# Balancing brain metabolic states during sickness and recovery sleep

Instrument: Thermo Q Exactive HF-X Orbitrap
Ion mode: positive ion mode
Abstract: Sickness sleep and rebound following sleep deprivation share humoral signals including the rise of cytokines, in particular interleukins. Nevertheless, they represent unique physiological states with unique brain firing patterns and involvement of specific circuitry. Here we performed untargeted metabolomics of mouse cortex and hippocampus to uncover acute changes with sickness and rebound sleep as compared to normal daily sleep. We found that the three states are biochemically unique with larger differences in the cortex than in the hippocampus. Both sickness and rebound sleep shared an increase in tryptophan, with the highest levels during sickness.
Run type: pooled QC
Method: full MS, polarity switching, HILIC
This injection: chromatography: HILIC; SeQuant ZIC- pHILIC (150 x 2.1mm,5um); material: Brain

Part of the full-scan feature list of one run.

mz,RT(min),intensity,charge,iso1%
97.056,7.72,7.9e5,-,-
173.021,7.72,6.4e5,-,-
304.248,7.72,4.9e5,-,-
118.065,7.72,4.8e5,-,-
365.161,7.72,3.8e5,-,-
325.034,7.72,3.4e5,-,-
137.060,7.72,2.7e5,-,-
205.159,7.72,2.6e5,-,-
130.068,7.74,5.1e6,-,-
123.044,7.74,4.8e6,1,9
191.105,7.74,4.3e6,-,-
91.054,7.74,1.9e6,-,-
147.044,7.74,1.9e6,1,17
156.074,7.74,1.9e6,-,-
212.101,7.74,1.5e6,-,-
438.158,7.74,9.7e5,-,-
213.092,7.74,7.2e5,-,-
714.468,7.74,6.8e5,-,-
84.044,7.74,6.7e5,-,-
395.175,7.74,5.6e5,-,-
403.196,7.74,5.6e5,-,-
375.188,7.74,5.5e5,-,-
373.182,7.74,5.4e5,-,-
383.209,7.74,3.9e5,-,-
120.072,7.74,3.8e5,-,-
129.064,7.74,2.9e5,-,-
183.078,7.74,2.7e5,-,-
195.102,7.74,2.6e5,-,-
144.066,7.75,4.7e6,1,5
98.078,7.75,1.3e6,-,-
93.061,7.75,1.2e6,-,-
144.096,7.75,6.1e5,-,-
115.087,7.75,5.8e5,-,-
393.168,7.75,5.0e5,-,-
279.118,7.75,4.7e5,-,-
139.112,7.75,4.0e5,-,-
182.101,7.75,4.0e5,-,-
182.076,7.75,4.0e5,-,-
184.108,7.75,3.9e5,-,-
121.065,7.75,3.6e5,-,-
610.183,7.75,3.1e5,-,-
87.044,7.77,3.8e5,-,-
128.107,7.79,4.9e6,-,-
276.144,7.79,2.9e6,1,15
172.170,7.79,1.4e6,-,-
344.091,7.79,4.1e5,-,-
146.104,7.79,4.1e5,-,-
195.123,7.79,3.9e5,-,-
146.120,7.79,3.7e5,-,-
146.132,7.79,3.2e5,-,-
153.127,7.79,3.1e5,-,-
147.121,7.83,2.9e6,1,8
166.053,7.83,2.2e6,-,-
86.060,7.83,1.9e6,-,-
172.067,7.85,4.4e6,-,-
134.117,7.85,5.9e5,-,-
144.102,7.85,4.2e5,-,-
170.092,7.87,6.0e6,-,-
234.077,7.87,3.0e6,-,-
135.102,7.87,2.9e6,-,-
262.128,7.87,5.8e5,-,-
122.084,7.89,1.4e6,-,-
98.071,7.89,1.1e6,-,-
112.087,7.89,1.1e6,-,-
102.066,7.89,5.2e5,-,-
148.097,7.90,7.8e5,-,-
391.960,7.90,3.2e5,-,-
342.202,7.90,2.7e5,-,-
217.154,7.92,6.8e5,-,-
313.983,7.92,3.3e5,-,-
194.118,7.94,9.5e5,-,-
165.076,7.94,4.4e5,-,-
171.096,7.94,4.1e5,-,-
205.068,7.96,3.6e6,1,6
200.113,7.96,8.0e5,-,-
111.044,7.96,5.2e5,-,-
158.081,7.96,3.1e5,-,-
398.130,7.96,2.8e5,-,-
183.086,7.98,3.3e6,-,-
86.060,7.98,1.6e6,-,-
246.145,7.98,7.5e5,-,-
129.055,7.98,7.0e5,-,-
150.077,7.98,5.7e5,-,-
147.065,7.98,4.2e5,-,-
378.150,7.98,3.5e5,-,-
282.119,8.00,4.5e6,1,10
130.159,8.00,2.2e6,1,8
248.113,8.00,1.0e6,-,-
220.190,8.00,5.7e5,-,-
272.134,8.00,3.7e5,-,-
70.065,8.00,3.6e5,-,-
219.097,8.00,2.9e5,-,-
277.089,8.00,2.8e5,-,-
90.091,8.02,9.8e5,-,-
112.087,8.02,5.3e5,-,-
180.087,8.04,1.0e6,-,-
358.170,8.04,2.9e5,-,-
121.028,8.06,1.3e6,-,-
350.101,8.06,8.2e5,-,-
543.182,8.06,7.2e5,-,-
